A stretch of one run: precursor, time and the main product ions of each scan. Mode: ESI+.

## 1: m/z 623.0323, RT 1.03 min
191.9610 [17], 365.0808 [17], 413.9814 [17], 415.9668 [22], 458.0305 [17], 473.1820 [18], 477.9798 [18], 540.0138 [69], 558.0240 [20], 623.0318 [100]

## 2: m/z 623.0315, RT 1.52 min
185.0985 [17], 248.9814 [17], 397.0459 [21], 460.3614 [15], 475.9952 [16], 477.9897 [31], 540.0057 [41], 541.0134 [17], 558.0137 [31], 623.0333 [100]

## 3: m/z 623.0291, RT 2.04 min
246.9162 [19], 333.9496 [24], 365.9754 [21], 434.9775 [19], 441.0112 [24], 504.8568 [21], 540.0068 [100], 541.0065 [26], 558.0094 [20], 623.0270 [87]

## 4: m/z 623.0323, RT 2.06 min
208.9393 [32], 287.9406 [38], 353.9632 [35], 393.9853 [29], 415.9587 [39], 454.1505 [28], 477.9901 [51], 540.0038 [96], 558.0218 [40], 623.0338 [100]

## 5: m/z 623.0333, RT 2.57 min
247.9307 [26], 354.9751 [17], 393.9754 [23], 414.9547 [19], 456.0042 [22], 475.9855 [30], 477.9913 [21], 539.9995 [51], 558.0023 [25], 623.0291 [100]

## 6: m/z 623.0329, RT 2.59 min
172.1019 [27], 310.8557 [26], 414.0078 [23], 475.9826 [40], 477.9965 [32], 485.2974 [22], 502.5710 [29], 540.0068 [95], 550.9709 [22], 623.0276 [100]

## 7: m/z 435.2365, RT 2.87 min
183.1458 [32], 201.1206 [35], 203.1025 [100], 211.1457 [33], 213.0851 [25], 231.0954 [66], 244.1631 [88], 325.1810 [38], 341.1822 [27], 396.2234 [32]

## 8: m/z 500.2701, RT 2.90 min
84.0791 [22], 86.0974 [21], 129.0663 [25], 129.1025 [100], 222.1214 [29], 240.1349 [58], 243.1344 [31], 351.1625 [48], 369.1748 [38], 500.2710 [26]

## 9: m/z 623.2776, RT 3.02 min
129.1017 [80], 201.1249 [40], 203.1006 [100], 205.0953 [32], 215.1026 [40], 217.1157 [42], 229.1194 [45], 231.0910 [42], 244.0923 [49], 540.0089 [33]

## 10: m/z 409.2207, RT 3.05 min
86.1002 [26], 129.1022 [70], 156.0986 [17], 187.1391 [16], 201.1212 [100], 229.1123 [18], 241.0822 [18], 253.1337 [14], 329.1372 [13], 407.2126 [13]

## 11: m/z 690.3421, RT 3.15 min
98.0623 [13], 185.1268 [28], 233.0945 [26], 268.1416 [14], 286.1729 [14], 387.2242 [19], 435.1882 [100], 436.2030 [19], 445.2005 [12], 506.2250 [20]

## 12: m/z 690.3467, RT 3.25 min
189.0869 [19], 190.0521 [16], 251.1076 [25], 256.1263 [18], 256.1680 [16], 268.1259 [45], 286.1389 [16], 435.1900 [100], 506.2232 [17], 690.3434 [22]

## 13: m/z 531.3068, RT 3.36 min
136.0733 [54], 201.1216 [37], 229.1485 [42], 240.1437 [46], 263.1360 [42], 268.1378 [100], 269.1292 [42], 273.1332 [66], 286.1344 [48], 287.1327 [39]

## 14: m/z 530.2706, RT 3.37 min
116.0722 [22], 120.0801 [24], 211.1433 [16], 215.1356 [14], 240.1441 [25], 251.1102 [35], 263.1379 [14], 268.1397 [57], 387.2207 [20], 530.2667 [100]

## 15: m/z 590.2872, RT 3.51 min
136.0756 [61], 182.0807 [100], 183.1508 [24], 193.0959 [42], 229.1576 [22], 239.1060 [80], 263.1364 [20], 368.1482 [40], 439.2293 [50], 513.1912 [22]

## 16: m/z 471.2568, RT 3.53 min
129.1058 [26], 130.0647 [32], 136.0748 [62], 159.0902 [100], 170.0613 [28], 211.1477 [24], 228.1288 [24], 228.1437 [24], 240.1296 [24], 389.7381 [30]

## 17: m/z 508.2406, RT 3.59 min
86.0979 [30], 120.0792 [26], 129.1012 [19], 184.0722 [34], 185.0552 [25], 201.1233 [35], 202.0816 [53], 212.1058 [19], 230.0775 [100], 284.1199 [21]

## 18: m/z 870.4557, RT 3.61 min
398.1621 [35], 497.2294 [29], 611.2971 [15], 622.2836 [18], 628.3277 [100], 629.3290 [29], 721.3467 [18], 739.3647 [33], 740.3870 [18], 870.4540 [95]

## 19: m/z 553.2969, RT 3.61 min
129.1025 [26], 215.1370 [18], 229.1213 [16], 258.1433 [16], 284.1263 [26], 297.1563 [100], 298.1546 [31], 325.1488 [33], 468.3662 [16], 496.3570 [33]

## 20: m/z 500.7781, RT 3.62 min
159.0774 [25], 159.0897 [22], 173.1285 [80], 215.1382 [100], 216.1395 [19], 229.1524 [19], 302.1663 [18], 315.1838 [17], 392.1981 [18], 486.2523 [32]

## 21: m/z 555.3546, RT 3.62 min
129.1056 [9], 229.1586 [9], 258.1456 [15], 284.1230 [8], 297.1522 [14], 325.1472 [23], 371.2290 [8], 390.2394 [8], 496.3613 [9], 555.3521 [100]

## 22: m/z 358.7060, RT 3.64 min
116.0722 [20], 120.0793 [12], 173.1276 [100], 185.1008 [34], 194.1257 [12], 195.1134 [17], 237.1324 [58], 254.1591 [73], 259.1548 [12], 263.1393 [17]

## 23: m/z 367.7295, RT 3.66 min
110.0736 [45], 157.1321 [41], 181.1126 [11], 207.1226 [16], 209.1013 [18], 235.1174 [100], 236.1214 [10], 306.1505 [24], 307.1521 [15], 322.1822 [12]

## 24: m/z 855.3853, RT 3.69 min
239.1027 [16], 368.1447 [23], 532.2076 [19], 736.3481 [15], 736.8347 [17], 737.3439 [22], 741.3419 [58], 742.3517 [23], 852.4469 [15], 855.3824 [100]

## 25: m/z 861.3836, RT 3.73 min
399.1852 [9], 469.1761 [7], 674.0546 [7], 770.1447 [7], 812.9379 [6], 827.8004 [6], 845.5894 [8], 855.3513 [9], 859.4182 [7], 861.3842 [100]

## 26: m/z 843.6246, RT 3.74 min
102.0550 [8], 665.7508 [9], 722.3204 [10], 737.2946 [10], 777.2768 [9], 829.0493 [10], 839.3491 [11], 840.9289 [13], 841.9260 [13], 843.6254 [100]

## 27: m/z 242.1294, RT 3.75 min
103.0532 [11], 115.0554 [68], 116.0617 [100], 117.0642 [19], 130.0675 [12], 132.0827 [15], 151.0299 [19], 155.0317 [16], 168.0583 [31], 170.0537 [33]

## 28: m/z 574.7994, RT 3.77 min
120.0813 [36], 166.0866 [50], 279.1705 [44], 406.2338 [27], 420.2284 [27], 421.7215 [25], 492.2625 [28], 502.7720 [100], 503.2724 [67], 503.7667 [21]

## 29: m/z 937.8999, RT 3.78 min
229.1510 [9], 620.3019 [7], 641.2548 [7], 843.3749 [8], 895.8850 [7], 933.9182 [7], 934.4700 [12], 935.4341 [7], 935.9319 [8], 937.9004 [100]

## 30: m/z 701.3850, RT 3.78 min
136.0728 [24], 161.0917 [22], 243.1375 [21], 594.2747 [20], 606.3182 [23], 685.7065 [20], 696.0454 [39], 697.9011 [33], 698.3135 [28], 701.3793 [100]

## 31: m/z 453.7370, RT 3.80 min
120.0823 [61], 173.1286 [83], 201.1221 [50], 202.0840 [45], 230.0788 [100], 254.1572 [31], 277.1195 [29], 281.1082 [41], 417.2462 [56], 451.2266 [87]

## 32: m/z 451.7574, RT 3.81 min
173.1280 [100], 174.1309 [22], 184.0712 [23], 185.0554 [42], 201.1222 [46], 230.0751 [49], 237.1345 [23], 271.1780 [23], 288.1990 [29], 417.2461 [39]

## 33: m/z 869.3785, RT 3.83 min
861.1533 [40], 861.3840 [81], 861.6289 [69], 865.1391 [70], 865.6386 [54], 865.8921 [73], 866.1409 [52], 866.3923 [49], 866.8735 [51], 869.3826 [100]

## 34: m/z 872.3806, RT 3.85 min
860.8740 [11], 861.1339 [26], 861.3720 [15], 861.6382 [31], 861.8846 [11], 862.1204 [12], 862.3754 [11], 870.6172 [20], 870.8804 [32], 872.3834 [100]

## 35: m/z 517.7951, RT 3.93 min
102.0564 [25], 120.0813 [44], 173.1286 [100], 174.1316 [17], 201.0879 [54], 201.1242 [47], 219.0955 [20], 300.1922 [23], 370.2460 [23], 469.3100 [17]

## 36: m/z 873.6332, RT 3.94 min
869.8654 [8], 870.1265 [15], 870.3770 [12], 870.6160 [9], 870.8755 [5], 871.1186 [7], 871.3819 [5], 871.8841 [36], 872.1321 [100], 873.6312 [5]

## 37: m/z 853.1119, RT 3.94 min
843.1292 [27], 843.3826 [70], 843.6233 [100], 843.8707 [60], 844.1277 [62], 844.3737 [21], 844.6268 [28], 849.1166 [12], 851.3632 [21], 853.1177 [51]

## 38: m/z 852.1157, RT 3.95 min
843.1274 [24], 843.3698 [98], 843.6219 [100], 843.8692 [74], 844.1197 [37], 844.3649 [19], 848.8617 [26], 849.1089 [17], 849.6310 [26], 852.1166 [48]

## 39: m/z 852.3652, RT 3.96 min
843.1304 [25], 843.3720 [30], 843.6273 [32], 843.8712 [24], 844.1379 [24], 844.3820 [13], 848.8717 [14], 849.6325 [10], 850.4113 [11], 852.3604 [100]

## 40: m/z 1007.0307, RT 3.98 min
217.1557 [9], 561.3008 [9], 643.3186 [11], 843.3895 [8], 861.1225 [8], 868.8620 [9], 1002.5170 [8], 1003.5554 [10], 1004.5488 [13], 1007.0262 [100]

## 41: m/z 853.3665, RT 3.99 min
843.3772 [40], 843.6242 [59], 843.8812 [22], 844.1489 [10], 845.5552 [10], 849.3627 [15], 850.1193 [25], 851.6125 [58], 851.8639 [100], 853.3762 [26]

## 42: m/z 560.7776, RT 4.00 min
136.0793 [24], 223.1062 [100], 224.1079 [24], 251.1039 [46], 287.1340 [23], 380.1455 [82], 398.1633 [52], 399.1633 [26], 493.2233 [32], 497.2330 [29]

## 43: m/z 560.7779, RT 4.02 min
132.1025 [20], 223.1063 [100], 224.1109 [19], 231.1719 [30], 251.1008 [70], 287.1322 [36], 380.1448 [84], 398.1662 [60], 493.2288 [21], 497.2365 [23]

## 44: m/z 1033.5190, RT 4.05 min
406.1917 [12], 534.2512 [13], 628.3293 [43], 629.3298 [13], 741.4072 [9], 799.5881 [9], 803.3560 [12], 902.4165 [10], 964.9161 [10], 1033.5193 [100]

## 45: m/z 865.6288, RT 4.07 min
843.3842 [14], 860.6343 [18], 860.8850 [41], 861.1221 [72], 861.3831 [100], 861.6324 [81], 861.8799 [47], 862.1376 [51], 862.3857 [27], 865.6287 [54]

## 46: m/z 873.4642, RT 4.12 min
279.1337 [100], 280.1387 [27], 458.2709 [23], 557.3135 [31], 835.4271 [32], 869.8922 [39], 870.1035 [25], 870.3465 [24], 870.6252 [46], 871.8862 [70]

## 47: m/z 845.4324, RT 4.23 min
415.2580 [14], 416.2427 [6], 562.3236 [8], 832.2491 [7], 842.1283 [7], 843.1227 [65], 843.3786 [95], 843.6270 [90], 843.8774 [100], 845.4263 [25]

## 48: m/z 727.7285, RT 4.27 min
187.1434 [100], 188.1503 [14], 215.1374 [57], 330.1630 [16], 331.1651 [6], 349.1437 [6], 377.1497 [6], 490.2242 [7], 591.2756 [6], 727.7291 [34]

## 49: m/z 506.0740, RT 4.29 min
129.1018 [36], 185.0911 [16], 187.1449 [100], 199.1053 [22], 199.1777 [39], 240.1393 [19], 268.1335 [16], 283.1753 [17], 284.1951 [17], 495.3342 [19]

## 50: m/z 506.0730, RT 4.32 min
120.0836 [20], 129.1046 [28], 171.1143 [17], 187.1443 [100], 199.1811 [24], 226.1552 [22], 260.1961 [28], 270.1403 [18], 357.1711 [24], 369.2141 [19]

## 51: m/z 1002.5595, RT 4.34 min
373.1791 [33], 517.2920 [31], 600.3157 [23], 687.3439 [27], 782.4195 [87], 783.4208 [52], 800.4313 [30], 913.5078 [28], 914.5080 [38], 1002.5664 [100]

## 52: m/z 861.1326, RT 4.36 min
295.1634 [10], 342.1955 [21], 619.3005 [7], 644.8272 [7], 691.3444 [10], 773.0146 [8], 817.2382 [8], 853.3758 [10], 856.8934 [8], 861.1321 [100]

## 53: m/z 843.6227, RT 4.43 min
596.8745 [9], 603.3461 [9], 722.6289 [9], 783.7110 [10], 826.3174 [12], 829.1331 [10], 838.6202 [11], 839.6362 [9], 840.9503 [12], 843.6292 [100]

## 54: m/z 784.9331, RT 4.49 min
186.1225 [28], 214.1183 [86], 279.1698 [29], 313.1857 [47], 589.3078 [45], 645.8472 [45], 646.3400 [41], 702.3902 [32], 702.8967 [28], 784.9244 [100]

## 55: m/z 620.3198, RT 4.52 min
120.0806 [100], 183.1496 [49], 235.1090 [62], 244.1066 [48], 245.0825 [46], 414.6884 [54], 496.0364 [64], 504.2715 [47], 572.2664 [58], 617.9672 [47]

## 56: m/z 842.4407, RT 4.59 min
244.0980 [21], 593.2958 [21], 652.2935 [28], 703.3481 [25], 704.8612 [24], 760.8883 [21], 795.4010 [21], 811.3896 [23], 840.9193 [23], 842.4366 [100]

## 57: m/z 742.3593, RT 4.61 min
115.0370 [32], 333.1263 [24], 452.1835 [23], 559.0836 [24], 623.2625 [23], 628.8309 [22], 723.3146 [36], 734.3536 [29], 739.3565 [22], 742.3585 [100]

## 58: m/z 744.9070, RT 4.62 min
333.1262 [10], 462.1854 [10], 564.3123 [14], 742.3549 [37], 742.5618 [21], 742.7592 [57], 742.8585 [100], 742.9587 [34], 743.1568 [16], 743.3575 [66]

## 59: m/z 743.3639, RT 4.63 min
246.0894 [41], 288.2024 [12], 333.1281 [18], 480.1895 [11], 564.3112 [23], 565.3152 [12], 579.2555 [10], 733.8543 [12], 734.3560 [18], 743.3616 [100]

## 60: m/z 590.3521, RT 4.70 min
200.1395 [22], 201.1258 [23], 212.1044 [26], 229.1166 [63], 341.2150 [16], 342.2004 [100], 440.2773 [17], 441.2733 [16], 442.2653 [66], 443.2708 [15]

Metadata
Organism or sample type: Homo sapiens
Instrument: maXis
Clinical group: cystic fibrosis
Method: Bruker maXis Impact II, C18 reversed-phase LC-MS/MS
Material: sputum
Extract: ethyl acetate and methanol
Project: Longitudinal CF Sputum Samples
